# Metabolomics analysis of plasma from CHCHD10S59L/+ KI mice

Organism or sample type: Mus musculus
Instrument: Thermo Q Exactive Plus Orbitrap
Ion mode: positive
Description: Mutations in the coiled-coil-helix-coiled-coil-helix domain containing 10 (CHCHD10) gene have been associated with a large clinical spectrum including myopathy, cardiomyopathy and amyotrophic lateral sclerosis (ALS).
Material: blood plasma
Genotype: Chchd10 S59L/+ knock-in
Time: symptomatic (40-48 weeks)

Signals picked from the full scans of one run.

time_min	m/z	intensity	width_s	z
9.55	550.388	1.7e7	4	1
9.56	538.388	1.4e7	3	1
9.58	568.341	8.1e7	3	1
9.58	518.323	3.7e6	4	1
9.58	534.297	3.0e6	3	1
9.58	496.341	2.6e8	3	1
9.58	184.073	9.1e6	4	1
9.60	627.411	1.2e7	3	1
9.62	263.147	7.6e6	3	1
9.63	132.077	3.0e8	4	1
9.63	90.056	6.8e6	3	1
9.63	133.074	3.2e6	3	1
9.63	114.067	3.2e6	3	1
9.63	675.411	5.8e6	3	1
9.64	655.442	2.3e7	3	1
9.64	548.373	4.5e6	4	-
9.65	544.341	7.4e7	4	1
9.66	524.372	4.8e8	3	1
9.67	562.329	4.4e6	4	1
9.67	535.357	4.0e6	2	2
9.67	592.347	3.1e6	2	1
9.67	494.326	6.6e6	4	1
9.68	104.108	9.3e6	6	1
9.68	546.357	2.7e7	3	1
9.69	116.071	2.9e6	10	-
9.70	104.071	8.6e6	2	1
9.71	151.036	1.4e7	7	1
9.73	522.356	3.5e8	4	1
9.73	533.341	5.4e6	3	2
9.73	590.332	2.9e6	4	1
9.75	542.325	9.3e6	4	1
9.76	560.313	5.5e6	5	1
9.76	510.357	2.4e7	4	1
9.79	315.116	3.4e6	3	1
9.80	130.050	5.7e7	4	1
9.80	147.077	1.0e8	5	1
9.80	84.045	8.9e6	4	1
9.80	101.072	2.8e6	4	1
9.80	558.297	8.0e6	3	1
9.81	104.107	3.5e6	1	-
9.81	531.325	5.9e6	3	2
9.82	520.341	5.2e8	4	1
9.82	116.071	2.8e6	6	-
9.83	508.341	3.9e6	4	1
9.84	519.326	5.5e6	3	2
9.86	507.826	4.4e6	5	2
9.87	184.074	6.2e6	5	1
9.87	496.341	1.2e9	4	1
9.88	104.108	8.7e6	6	1
9.88	564.316	2.8e6	5	1
9.89	507.325	6.7e6	5	-
9.89	146.081	6.2e6	37	-
9.89	754.993	3.9e6	4	2
9.89	478.328	3.0e6	4	-
9.90	534.297	6.1e6	6	1
9.92	518.324	9.7e6	6	-
9.96	494.325	5.6e7	4	1
9.97	262.165	4.1e6	3	1
9.98	482.325	1.1e7	3	1
10.01	508.377	4.3e6	3	1
10.05	132.077	3.4e6	6	1
10.06	116.071	2.9e6	12	-
10.08	534.320	2.9e6	6	1
10.11	162.113	6.7e8	4	1
10.11	468.310	9.8e6	3	1
10.11	58.066	3.3e6	2	-
10.14	279.192	1.2e7	4	-
10.17	118.087	1.0e9	5	1
10.17	158.118	1.0e8	5	1
10.17	235.166	3.1e7	3	1
10.17	257.148	8.4e6	3	1
10.17	482.362	7.6e6	3	1
10.17	275.197	6.2e6	3	1
10.17	58.066	5.0e6	5	1
10.17	140.068	3.9e6	5	-
10.17	119.084	3.8e6	5	1
10.17	138.055	5.3e7	5	1
10.17	348.071	7.1e6	5	1
10.17	156.042	3.6e6	5	-
10.21	550.315	6.4e6	3	1
10.21	116.071	3.1e6	7	-
10.25	248.150	5.2e6	6	-
10.28	132.077	2.8e6	6	-
10.29	536.336	7.9e6	7	-
10.34	534.320	2.8e7	5	1
10.37	144.102	3.8e8	4	1
10.44	550.315	5.3e7	4	1
10.45	132.102	3.9e6	6	1
10.51	175.108	8.0e6	4	1
10.52	161.092	5.0e6	3	-
10.52	132.077	2.9e6	12	-
10.58	550.315	1.1e7	3	1
10.68	173.092	2.6e7	4	1
10.68	145.098	6.8e6	3	1
10.72	138.055	2.8e6	4	1
10.76	176.103	2.8e7	4	1
10.76	198.085	5.7e6	4	1
10.76	214.059	2.8e6	4	1
10.77	159.077	2.6e7	4	1
10.77	552.331	2.5e7	6	1
10.99	239.064	6.3e6	3	1
10.99	309.130	4.8e6	19	1
10.99	255.038	4.7e6	3	1
11.01	217.082	1.8e8	5	1
11.01	276.102	5.3e6	4	1
11.01	143.082	3.7e6	5	1
11.01	190.091	3.3e6	5	1
11.01	562.086	4.8e6	5	1
11.02	189.087	4.6e7	5	-
11.02	166.054	2.3e7	5	1
11.02	171.077	4.7e6	5	-
11.02	102.056	4.0e6	5	1
11.02	149.027	3.3e6	5	1
11.04	344.015	2.9e6	11	-
11.07	293.099	3.3e6	7	-
11.07	346.010	4.6e7	10	1
11.07	302.020	6.4e6	10	1
11.22	148.043	6.0e6	4	1
11.33	309.193	3.0e6	4	1
11.41	144.102	2.9e6	4	1
11.45	293.099	5.9e7	5	1
11.85	412.211	3.6e6	4	1
11.94	424.211	2.9e6	4	1
12.02	412.211	2.6e7	5	1
12.04	476.797	3.3e7	4	2
12.04	428.206	5.0e6	3	1
12.07	276.120	3.7e6	4	1
12.13	475.789	8.8e6	5	2
12.26	462.782	7.2e7	4	2
12.42	148.043	2.7e6	4	1
12.44	398.195	4.7e6	5	1
12.47	455.774	5.8e6	5	2
12.62	427.742	6.1e6	11	2
12.62	448.766	5.5e6	11	2
12.81	434.750	8.8e6	14	-
12.85	427.742	7.6e6	7	2
12.91	435.252	4.2e6	15	2
13.14	112.087	6.9e6	5	1
13.47	110.072	9.8e6	11	-
13.47	156.077	2.4e7	14	-
13.57	175.119	1.0e8	5	1
13.62	349.019	7.7e6	6	1
14.18	109.077	1.4e7	6	1
14.19	126.103	2.3e7	5	1
14.29	116.071	7.2e6	9	1
14.30	133.098	4.8e6	6	1
14.61	295.151	4.4e6	6	1
14.62	130.087	2.4e7	6	1
14.62	84.082	5.6e6	5	1
14.62	148.116	3.1e6	5	1
14.62	147.113	4.7e7	5	1
14.69	203.151	3.0e6	5	1
14.79	315.081	9.9e6	37	-
14.87	235.093	8.1e6	32	1
14.89	167.013	5.9e6	30	1
14.93	294.102	1.9e7	22	-
14.93	346.010	9.9e6	46	-
14.93	331.046	5.1e6	20	-
14.95	160.061	6.8e6	23	-
14.95	125.987	4.4e6	89	1
14.96	124.087	4.2e6	15	1
14.98	170.093	1.7e7	16	1
14.98	293.099	1.7e8	22	-
14.98	309.166	4.9e6	11	-
14.98	295.103	3.0e6	22	1
15.02	203.151	1.0e7	5	1
15.25	191.103	5.9e6	23	1
15.30	102.056	1.1e7	8	1
15.31	177.087	1.1e8	8	1
15.40	187.072	1.9e7	6	1
15.41	161.129	5.4e6	5	1
15.72	170.093	7.7e6	9	1
15.72	147.113	6.6e6	14	1
16.41	258.111	2.4e8	5	1
16.42	104.108	8.8e6	5	1
16.49	198.124	4.5e6	5	1
16.67	315.081	3.6e6	67	-
16.70	343.666	1.8e7	5	2
17.09	184.074	5.0e6	9	1
17.56	490.819	3.2e6	1	1
17.57	303.885	3.4e6	2	1
17.69	241.130	2.9e6	2	1
17.84	315.081	6.7e6	21	1
17.89	189.160	2.1e7	3	1
17.90	242.114	6.3e6	2	1
17.94	160.061	3.8e6	25	-
17.98	293.099	8.7e7	25	1
18.13	235.093	1.9e7	38	1
